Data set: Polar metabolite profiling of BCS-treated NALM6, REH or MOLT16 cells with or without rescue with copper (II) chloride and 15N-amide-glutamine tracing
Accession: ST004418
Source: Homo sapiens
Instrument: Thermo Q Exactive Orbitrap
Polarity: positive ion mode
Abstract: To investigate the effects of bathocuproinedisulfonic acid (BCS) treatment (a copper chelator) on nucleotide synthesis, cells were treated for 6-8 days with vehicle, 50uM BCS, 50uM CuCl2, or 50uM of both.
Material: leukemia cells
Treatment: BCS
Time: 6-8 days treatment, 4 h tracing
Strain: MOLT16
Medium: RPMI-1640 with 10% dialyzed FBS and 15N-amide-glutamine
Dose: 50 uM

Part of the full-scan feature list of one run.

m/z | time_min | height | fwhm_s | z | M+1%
277.102 | 11.91 | 2.1e5 | 13 | - | -
165.051 | 11.91 | 1.4e5 | 24 | - | -
198.149 | 11.91 | 9.4e4 | 497 | - | -
274.040 | 11.91 | 9.3e4 | 18 | - | -
485.125 | 11.91 | 7.1e4 | 33 | - | -
156.991 | 11.91 | 5.5e4 | 14 | - | -
164.067 | 11.94 | 6.7e5 | 20 | 1 | 11
195.026 | 11.94 | 6.6e5 | 14 | 1 | 10
388.047 | 11.94 | 5.4e5 | 17 | 1 | 14
203.151 | 11.94 | 1.7e5 | 21 | - | -
82.014 | 11.94 | 1.3e5 | 18 | - | -
590.089 | 11.94 | 1.1e5 | 13 | - | -
315.066 | 11.94 | 9.2e4 | 15 | - | -
172.061 | 11.94 | 5.5e4 | 19 | - | -
269.037 | 11.96 | 1.5e5 | 16 | - | -
358.097 | 11.96 | 1.1e5 | 21 | - | -
213.036 | 11.96 | 9.5e4 | 14 | - | -
344.990 | 11.96 | 9.0e4 | 12 | - | -
467.114 | 11.96 | 8.0e4 | 61 | - | -
180.079 | 11.96 | 6.9e4 | 23 | - | -
126.055 | 11.99 | 5.8e5 | 62 | 1 | 8
236.051 | 11.99 | 1.6e5 | 14 | - | -
117.114 | 11.99 | 7.0e4 | 18 | - | -
345.041 | 11.99 | 6.9e4 | 30 | - | -
141.051 | 11.99 | 6.0e4 | 21 | - | -
352.086 | 12.01 | 3.2e5 | 29 | - | -
115.039 | 12.01 | 7.7e4 | 48 | - | -
290.268 | 12.01 | 7.5e4 | 130 | - | -
263.087 | 12.04 | 4.4e5 | 15 | 1 | 8
245.076 | 12.04 | 2.1e5 | 14 | - | -
249.071 | 12.06 | 2.9e5 | 15 | - | -
375.222 | 12.06 | 7.6e4 | 12 | - | -
124.042 | 12.06 | 7.4e4 | 53 | - | -
376.086 | 12.06 | 5.9e4 | 51 | - | -
427.086 | 12.09 | 6.0e4 | 33 | - | -
428.083 | 12.11 | 2.2e5 | 50 | - | -
134.967 | 12.11 | 6.5e4 | 21 | - | -
738.963 | 12.14 | 1.2e5 | 17 | 1 | 34
164.081 | 12.14 | 5.7e4 | 56 | - | -
433.038 | 12.14 | 5.5e4 | 14 | - | -
716.980 | 12.16 | 2.3e5 | 17 | 1 | 37
569.953 | 12.16 | 1.1e5 | 20 | - | -
201.040 | 12.16 | 6.3e4 | 17 | - | -
164.921 | 12.16 | 6.1e4 | 20 | - | -
561.967 | 12.16 | 5.8e4 | 18 | - | -
444.031 | 12.19 | 3.6e5 | 23 | - | -
528.928 | 12.19 | 2.0e5 | 17 | 1 | 28
142.939 | 12.19 | 1.4e5 | 17 | - | -
97.029 | 12.19 | 9.8e4 | 15 | - | -
524.956 | 12.19 | 8.7e4 | 17 | - | -
564.997 | 12.19 | 6.7e4 | 35 | - | -
523.973 | 12.21 | 4.5e5 | 17 | 1 | 27
565.980 | 12.21 | 8.6e4 | 17 | - | -
563.948 | 12.21 | 8.6e4 | 17 | - | -
97.027 | 12.21 | 8.0e4 | 15 | - | -
621.936 | 12.21 | 7.5e4 | 8 | - | -
990.913 | 12.21 | 6.9e4 | 14 | - | -
466.013 | 12.21 | 6.8e4 | 20 | - | -
613.122 | 12.24 | 2.7e5 | 20 | 1 | 27
528.942 | 12.24 | 1.4e5 | 20 | - | -
320.060 | 12.26 | 6.5e5 | 15 | 1 | 11
384.076 | 12.26 | 3.2e5 | 21 | 1 | 15
417.969 | 12.26 | 1.2e5 | 18 | - | -
401.102 | 12.26 | 9.1e4 | 15 | - | -
439.938 | 12.26 | 7.7e4 | 18 | - | -
566.924 | 12.26 | 6.1e4 | 17 | - | -
389.032 | 12.29 | 1.9e5 | 17 | - | -
405.007 | 12.31 | 7.6e4 | 21 | - | -
396.076 | 12.31 | 6.8e4 | 32 | - | -
375.052 | 12.31 | 5.9e4 | 17 | - | -
245.040 | 12.34 | 2.3e5 | 14 | - | -
406.058 | 12.34 | 1.4e5 | 33 | - | -
227.030 | 12.34 | 6.6e4 | 14 | - | -
267.022 | 12.37 | 1.2e5 | 11 | - | -
215.017 | 12.37 | 7.3e4 | 21 | - | -
303.045 | 12.37 | 5.6e4 | 15 | - | -
341.002 | 12.39 | 4.7e5 | 20 | - | -
362.984 | 12.39 | 3.1e5 | 21 | - | -
363.066 | 12.39 | 2.5e5 | 14 | 1 | 13
384.966 | 12.39 | 1.8e5 | 20 | - | -
356.081 | 12.39 | 9.1e4 | 18 | - | -
440.962 | 12.39 | 8.9e4 | 17 | - | -
400.969 | 12.39 | 8.6e4 | 26 | - | -
617.945 | 12.39 | 7.5e4 | 15 | - | -
606.085 | 12.42 | 1.5e5 | 15 | 1 | 21
362.082 | 12.42 | 7.0e4 | 15 | - | -
298.186 | 12.47 | 6.7e4 | 26 | - | -
128.954 | 12.49 | 5.9e4 | 24 | - | -
505.960 | 12.52 | 7.9e5 | 20 | 1 | 50
546.989 | 12.52 | 1.5e5 | 21 | - | -
529.083 | 12.52 | 6.5e4 | 29 | - | -
289.016 | 12.52 | 5.6e4 | 26 | - | -
527.942 | 12.54 | 1.4e5 | 18 | - | -
406.096 | 12.54 | 6.0e4 | 12 | - | -
522.989 | 12.57 | 7.7e4 | 17 | - | -
342.042 | 12.57 | 7.3e4 | 21 | - | -
351.150 | 12.59 | 1.7e5 | 12 | - | -
284.060 | 12.59 | 1.5e5 | 63 | - | -
249.024 | 12.59 | 1.0e5 | 14 | - | -
353.002 | 12.59 | 8.5e4 | 20 | - | -
221.003 | 12.59 | 6.5e4 | 21 | - | -
383.092 | 12.59 | 5.8e4 | 21 | - | -
400.088 | 12.62 | 1.8e5 | 15 | - | -
271.005 | 12.62 | 1.4e5 | 17 | - | -
292.987 | 12.62 | 1.1e5 | 15 | - | -
286.979 | 12.62 | 9.2e4 | 14 | - | -
370.075 | 12.62 | 6.6e4 | 17 | - | -
371.012 | 12.62 | 6.1e4 | 15 | - | -
248.040 | 12.64 | 2.5e5 | 15 | - | -
289.066 | 12.64 | 1.5e5 | 14 | - | -
378.065 | 12.64 | 1.4e5 | 21 | - | -
288.082 | 12.64 | 1.4e5 | 12 | - | -
266.050 | 12.64 | 1.4e5 | 15 | - | -
346.045 | 12.64 | 7.1e4 | 14 | - | -
112.051 | 12.64 | 6.6e4 | 47 | - | -
185.056 | 12.64 | 6.4e4 | 15 | - | -
405.043 | 12.64 | 6.1e4 | 15 | - | -
364.145 | 12.64 | 5.9e4 | 12 | - | -
131.047 | 12.64 | 5.8e4 | 32 | - | -
633.158 | 12.67 | 6.2e5 | 11 | 1 | 26
189.160 | 12.67 | 6.1e5 | 18 | 1 | 10
383.021 | 12.67 | 3.1e5 | 18 | 1 | 16
350.056 | 12.67 | 1.6e5 | 15 | - | -
159.040 | 12.67 | 1.2e5 | 12 | - | -
245.076 | 12.67 | 9.3e4 | 11 | - | -
611.175 | 12.67 | 7.2e4 | 9 | - | -
485.172 | 12.67 | 7.0e4 | 11 | - | -
706.080 | 12.67 | 6.9e4 | 41 | - | -
88.039 | 12.67 | 6.7e4 | 15 | - | -
618.070 | 12.67 | 6.2e4 | 47 | - | -
398.994 | 12.67 | 5.8e4 | 18 | - | -
361.039 | 12.69 | 3.2e5 | 18 | - | -
176.140 | 12.69 | 5.7e4 | 21 | - | -
573.047 | 12.72 | 6.1e4 | 20 | - | -
102.055 | 12.74 | 6.0e5 | 348 | - | -
345.050 | 12.74 | 2.5e5 | 21 | - | -
234.077 | 12.74 | 1.8e5 | 21 | - | -
362.036 | 12.74 | 1.6e5 | 15 | - | -
321.044 | 12.74 | 8.6e4 | 35 | - | -
442.958 | 12.74 | 6.8e4 | 15 | - | -
706.365 | 12.74 | 6.3e4 | 12 | - | -
214.032 | 12.74 | 6.1e4 | 27 | - | -
284.991 | 12.77 | 2.3e5 | 17 | - | -
424.101 | 12.77 | 2.2e5 | 12 | 1 | 18
304.022 | 12.77 | 1.8e5 | 18 | 1 | 20
402.086 | 12.77 | 1.6e5 | 18 | - | -
320.000 | 12.77 | 1.2e5 | 21 | - | -
232.042 | 12.77 | 1.1e5 | 24 | - | -
464.940 | 12.79 | 2.1e5 | 18 | 1 | 17
485.054 | 12.79 | 2.0e5 | 18 | 1 | 23
407.042 | 12.79 | 1.7e5 | 18 | - | -
259.938 | 12.79 | 1.5e5 | 20 | - | -
483.973 | 12.79 | 1.3e5 | 17 | - | -
343.026 | 12.79 | 7.2e4 | 32 | - | -
333.093 | 12.79 | 6.7e4 | 12 | - | -
499.950 | 12.79 | 6.6e4 | 12 | - | -
480.098 | 12.82 | 3.3e5 | 17 | 1 | 21
369.248 | 12.82 | 1.3e5 | 26 | - | -
463.071 | 12.82 | 1.2e5 | 17 | - | -
397.087 | 12.84 | 8.0e4 | 17 | - | -
70.065 | 12.84 | 7.1e4 | 18 | - | -
706.222 | 12.84 | 6.7e4 | 17 | - | -
115.087 | 12.87 | 3.3e5 | 18 | - | -
302.988 | 12.87 | 5.7e4 | 26 | - | -
383.936 | 12.89 | 7.4e4 | 15 | - | -
334.076 | 12.92 | 2.7e5 | 17 | 1 | 13
402.968 | 12.92 | 6.2e4 | 14 | - | -
511.093 | 12.94 | 8.4e4 | 24 | - | -
302.242 | 12.97 | 9.4e4 | 191 | - | -
178.936 | 12.97 | 5.7e4 | 26 | - | -
162.962 | 12.99 | 3.1e5 | 29 | - | -
180.972 | 12.99 | 1.4e5 | 24 | - | -
473.031 | 12.99 | 5.7e4 | 24 | - | -
446.094 | 13.02 | 1.5e5 | 21 | - | -
253.103 | 13.05 | 3.4e5 | 30 | - | -
321.964 | 13.05 | 8.6e4 | 21 | - | -
223.020 | 13.07 | 8.1e4 | 23 | - | -
302.932 | 13.07 | 5.6e4 | 20 | - | -
339.054 | 13.10 | 9.9e4 | 15 | - | -
264.046 | 13.12 | 6.0e4 | 24 | - | -
562.992 | 13.15 | 1.3e5 | 23 | - | -
324.914 | 13.15 | 5.7e4 | 23 | - | -
405.008 | 13.17 | 8.4e4 | 15 | - | -
171.029 | 13.17 | 5.8e4 | 17 | - | -
545.967 | 13.20 | 5.1e5 | 21 | 1 | 32
586.993 | 13.20 | 2.7e5 | 18 | 1 | 33
563.976 | 13.20 | 2.0e5 | 18 | 1 | 26
184.944 | 13.20 | 1.7e5 | 32 | - | -
385.060 | 13.20 | 8.1e4 | 18 | - | -
988.820 | 13.20 | 7.1e4 | 20 | - | -
585.959 | 13.20 | 6.1e4 | 17 | - | -
605.005 | 13.20 | 6.1e4 | 20 | - | -
243.157 | 13.20 | 6.0e4 | 20 | - | -
421.108 | 13.20 | 5.7e4 | 12 | - | -
380.081 | 13.22 | 6.7e5 | 15 | 1 | 13
345.044 | 13.22 | 4.3e5 | 17 | 1 | 14
407.019 | 13.22 | 1.6e5 | 18 | - | -
567.945 | 13.22 | 1.5e5 | 26 | 1 | 37
386.071 | 13.22 | 1.0e5 | 18 | - | -
598.068 | 13.22 | 8.4e4 | 14 | - | -
317.049 | 13.22 | 8.3e4 | 18 | - | -
358.076 | 13.22 | 6.2e4 | 15 | - | -
482.114 | 13.22 | 5.5e4 | 15 | - | -
401.010 | 13.27 | 3.7e5 | 18 | 1 | 15
347.071 | 13.30 | 2.8e5 | 15 | 1 | 15
369.053 | 13.30 | 9.7e4 | 14 | - | -
221.003 | 13.30 | 6.0e4 | 96 | - | -
988.526 | 13.33 | 8.4e4 | 32 | - | -
988.704 | 13.33 | 8.0e4 | 9 | - | -
513.120 | 13.33 | 8.0e4 | 17 | - | -
368.081 | 13.33 | 8.0e4 | 20 | - | -
988.938 | 13.33 | 6.4e4 | 12 | - | -
518.075 | 13.33 | 6.3e4 | 14 | - | -
161.129 | 13.38 | 3.1e5 | 21 | 1 | 8
373.036 | 13.38 | 7.9e4 | 21 | - | -
144.102 | 13.40 | 1.6e5 | 23 | - | -
520.105 | 13.43 | 2.1e5 | 17 | 1 | 22
152.057 | 13.43 | 1.2e5 | 77 | - | -
366.065 | 13.48 | 7.2e5 | 17 | 1 | 14
371.021 | 13.48 | 4.7e5 | 18 | 1 | 14
393.003 | 13.48 | 1.4e5 | 18 | - | -
331.028 | 13.48 | 1.4e5 | 17 | - | -
993.304 | 13.48 | 5.9e4 | 98 | - | -
386.995 | 13.50 | 6.0e4 | 17 | - | -
443.094 | 13.58 | 8.0e4 | 34 | - | -
474.085 | 13.63 | 1.4e5 | 55 | 1 | 18
709.788 | 13.63 | 7.9e4 | 52 | - | -
621.441 | 13.66 | 9.2e4 | 35 | - | -
993.504 | 13.68 | 6.3e4 | 52 | - | -
172.982 | 13.71 | 9.5e4 | 28 | - | -
234.982 | 13.73 | 2.3e5 | 15 | - | -
194.965 | 13.73 | 5.7e4 | 15 | - | -
256.964 | 13.76 | 7.5e4 | 17 | - | -
266.172 | 13.79 | 7.5e4 | 69 | - | -
710.074 | 13.81 | 1.1e5 | 64 | - | -
347.071 | 13.84 | 1.2e5 | 15 | - | -
714.641 | 13.91 | 1.2e5 | 6 | - | -
367.133 | 13.91 | 6.5e4 | 14 | - | -
344.057 | 13.94 | 7.7e5 | 14 | 1 | 12
322.076 | 13.94 | 7.6e5 | 14 | 1 | 11
366.039 | 13.94 | 1.1e5 | 14 | - | -
360.032 | 13.94 | 7.7e4 | 14 | - | -
246.181 | 13.96 | 5.6e5 | 21 | 1 | 13
304.065 | 13.96 | 8.0e4 | 12 | - | -
714.724 | 13.96 | 6.2e4 | 40 | - | -
714.556 | 14.02 | 6.4e4 | 38 | - | -
993.705 | 14.02 | 6.0e4 | 20 | - | -
177.109 | 14.04 | 1.7e5 | 21 | - | -
84.081 | 14.04 | 1.3e5 | 23 | - | -
129.103 | 14.07 | 1.7e5 | 28 | - | -
403.047 | 14.07 | 9.8e4 | 20 | - | -
714.807 | 14.07 | 6.8e4 | 31 | - | -
199.091 | 14.09 | 2.3e5 | 21 | - | -
154.124 | 14.09 | 2.2e5 | 21 | - | -
90.095 | 14.09 | 1.1e5 | 20 | - | -
154.130 | 14.09 | 7.3e4 | 17 | - | -
191.077 | 14.12 | 1.9e5 | 20 | - | -
169.095 | 14.12 | 1.4e5 | 21 | - | -
136.100 | 14.12 | 1.1e5 | 21 | - | -
142.948 | 14.32 | 6.8e4 | 73 | - | -
128.954 | 14.35 | 7.2e5 | 52 | - | -
70.065 | 14.37 | 1.0e5 | 9 | - | -
828.254 | 14.37 | 5.5e4 | 40 | - | -
714.890 | 14.40 | 5.4e4 | 23 | - | -
393.003 | 14.42 | 5.8e4 | 24 | - | -
128.954 | 14.47 | 8.0e5 | 20 | - | -
371.021 | 14.47 | 1.3e5 | 20 | - | -
349.039 | 14.47 | 6.7e4 | 18 | - | -
366.065 | 14.50 | 2.3e5 | 18 | - | -
710.218 | 14.50 | 9.5e4 | 15 | - | -
621.191 | 14.50 | 6.4e4 | 38 | - | -
709.644 | 14.50 | 6.2e4 | 20 | - | -
185.118 | 14.52 | 1.0e5 | 12 | - | -
175.134 | 14.52 | 9.0e4 | 18 | - | -
159.096 | 14.52 | 8.2e4 | 29 | - | -
143.155 | 14.52 | 8.2e4 | 431 | - | -
175.127 | 14.57 | 6.8e5 | 21 | - | -
175.113 | 14.57 | 4.8e5 | 24 | - | -
70.065 | 14.57 | 4.4e5 | 27 | - | -
116.071 | 14.57 | 3.0e5 | 27 | - | -
315.173 | 14.57 | 1.7e5 | 125 | - | -
327.007 | 14.57 | 1.6e5 | 455 | - | -
213.075 | 14.57 | 1.2e5 | 20 | - | -
175.057 | 14.57 | 1.1e5 | 23 | - | -
621.315 | 14.57 | 8.3e4 | 21 | - | -
279.092 | 14.57 | 6.4e4 | 415 | - | -
163.076 | 14.57 | 6.1e4 | 30 | - | -
277.199 | 14.57 | 6.0e4 | 414 | - | -
87.079 | 14.57 | 5.9e4 | 12 | - | -
74.024 | 14.57 | 5.8e4 | 21 | - | -
235.056 | 14.60 | 1.5e5 | 18 | - | -
185.136 | 14.60 | 1.5e5 | 26 | - | -
709.931 | 14.60 | 1.2e5 | 14 | - | -
75.075 | 14.60 | 9.3e4 | 9 | - | -
349.229 | 14.60 | 7.8e4 | 14 | - | -
131.129 | 14.60 | 7.3e4 | 17 | - | -
434.333 | 14.60 | 5.8e4 | 89 | - | -
175.126 | 14.62 | 5.1e5 | 23 | - | -
184.130 | 14.62 | 3.0e5 | 29 | - | -
371.211 | 14.62 | 1.6e5 | 15 | - | -
157.109 | 14.62 | 1.5e5 | 23 | - | -
175.180 | 14.62 | 1.5e5 | 20 | - | -
185.134 | 14.62 | 1.1e5 | 26 | - | -
241.065 | 14.62 | 1.1e5 | 21 | - | -
393.193 | 14.62 | 7.4e4 | 14 | - | -
214.180 | 14.62 | 6.5e4 | 204 | - | -
256.175 | 14.62 | 5.6e4 | 448 | - | -
219.083 | 14.65 | 7.6e5 | 23 | 1 | 7
238.115 | 14.65 | 1.5e5 | 27 | - | -
175.104 | 14.65 | 1.2e5 | 15 | - | -
219.109 | 14.65 | 1.0e5 | 23 | - | -
391.051 | 14.65 | 1.0e5 | 26 | - | -
381.219 | 14.65 | 8.1e4 | 12 | - | -
122.085 | 14.65 | 7.4e4 | 20 | - | -
230.175 | 14.65 | 7.0e4 | 463 | - | -
325.046 | 14.65 | 6.2e4 | 15 | - | -
428.035 | 14.65 | 6.1e4 | 24 | - | -
247.088 | 14.65 | 6.1e4 | 26 | - | -
156.102 | 14.65 | 6.0e4 | 284 | - | -
117.070 | 14.65 | 5.7e4 | 47 | - | -
175.111 | 14.67 | 7.0e5 | 23 | - | -
175.129 | 14.67 | 2.2e5 | 26 | - | -
179.091 | 14.67 | 1.7e5 | 23 | - | -
237.081 | 14.67 | 1.1e5 | 21 | - | -
73.063 | 14.67 | 7.5e4 | 30 | - | -
828.254 | 14.67 | 7.0e4 | 8 | - | -
180.075 | 14.67 | 7.0e4 | 20 | - | -
180.175 | 14.67 | 6.3e4 | 420 | - | -
207.109 | 14.70 | 3.2e5 | 23 | - | -
253.096 | 14.70 | 2.1e5 | 27 | - | -
138.106 | 14.70 | 1.8e5 | 27 | - | -
185.119 | 14.70 | 1.8e5 | 12 | - | -
167.104 | 14.70 | 1.8e5 | 24 | - | -
175.107 | 14.70 | 1.3e5 | 33 | - | -
175.096 | 14.70 | 1.2e5 | 12 | - | -
187.132 | 14.70 | 1.0e5 | 24 | - | -
175.146 | 14.70 | 1.0e5 | 9 | - | -
75.076 | 14.70 | 9.3e4 | 15 | - | -
186.134 | 14.70 | 9.2e4 | 29 | - | -
714.890 | 14.70 | 8.8e4 | 15 | - | -
259.074 | 14.70 | 8.1e4 | 21 | - | -
175.137 | 14.70 | 7.4e4 | 18 | - | -
87.079 | 14.70 | 6.4e4 | 17 | - | -
229.091 | 14.72 | 1.5e5 | 24 | - | -
177.119 | 14.72 | 8.6e4 | 27 | - | -
157.134 | 14.72 | 8.3e4 | 289 | - | -
436.341 | 14.72 | 6.3e4 | 205 | - | -
185.139 | 14.72 | 5.6e4 | 20 | - | -
91.054 | 14.75 | 6.2e4 | 421 | - | -
132.089 | 14.75 | 6.1e4 | 426 | - | -
185.120 | 14.78 | 1.3e5 | 20 | - | -
185.120 | 14.78 | 1.2e5 | 9 | - | -
124.041 | 14.78 | 8.5e4 | 331 | - | -
184.181 | 14.80 | 9.7e4 | 490 | - | -
384.294 | 14.80 | 7.4e4 | 58 | - | -
521.065 | 14.83 | 8.2e4 | 21 | - | -
295.210 | 14.83 | 6.0e4 | 250 | - | -
114.091 | 14.85 | 3.0e5 | 315 | - | -
155.107 | 14.85 | 6.7e4 | 478 | - | -
993.501 | 14.85 | 6.2e4 | 17 | - | -
536.166 | 14.85 | 5.5e4 | 44 | - | -
88.076 | 14.88 | 6.8e5 | 8 | - | -
391.959 | 15.08 | 9.2e4 | 213 | - | -
218.186 | 15.31 | 1.5e5 | 121 | - | -
246.000 | 15.44 | 6.9e4 | 184 | - | -
396.914 | 15.47 | 1.2e5 | 294 | - | -
403.043 | 15.47 | 5.8e4 | 19 | - | -
165.068 | 15.62 | 5.4e4 | 280 | - | -
456.937 | 15.80 | 2.1e5 | 23 | 1 | 19
434.955 | 15.83 | 6.9e4 | 22 | - | -
429.999 | 15.90 | 9.8e4 | 22 | - | -
207.098 | 16.26 | 7.6e4 | 37 | - | -
798.994 | 16.44 | 8.7e4 | 31 | - | -
382.875 | 16.49 | 9.8e4 | 228 | - | -
230.027 | 16.52 | 8.0e4 | 190 | - | -
400.886 | 16.62 | 1.4e5 | 245 | - | -
140.959 | 16.75 | 8.2e4 | 239 | - | -
245.193 | 16.78 | 9.2e4 | 499 | - | -
322.909 | 16.86 | 1.5e5 | 268 | - | -
244.190 | 16.88 | 6.0e5 | 516 | - | -
304.898 | 16.91 | 1.4e5 | 277 | - | -
172.134 | 16.98 | 2.5e5 | 462 | - | -
141.051 | 17.06 | 6.6e4 | 294 | - | -
289.247 | 17.11 | 1.2e5 | 93 | - | -
346.980 | 17.16 | 8.1e4 | 182 | - | -
176.103 | 17.22 | 5.3e5 | 36 | - | -
88.076 | 17.40 | 7.6e5 | 262 | - | -
311.944 | 17.45 | 1.1e5 | 196 | - | -
139.018 | 17.47 | 1.5e5 | 415 | - | -
256.983 | 17.47 | 1.1e5 | 205 | - | -
145.061 | 17.47 | 5.7e4 | 37 | - | -
375.936 | 17.58 | 2.1e5 | 218 | - | -
452.880 | 17.58 | 1.6e5 | 175 | - | -
278.902 | 17.60 | 9.6e4 | 245 | - | -
334.960 | 17.63 | 6.5e4 | 202 | - | -
180.045 | 17.65 | 7.9e4 | 244 | - | -
390.876 | 17.65 | 5.8e4 | 164 | - | -
335.944 | 17.68 | 5.9e4 | 148 | - | -
351.936 | 17.73 | 2.5e5 | 182 | 1 | 16
378.899 | 17.78 | 1.3e5 | 209 | - | -
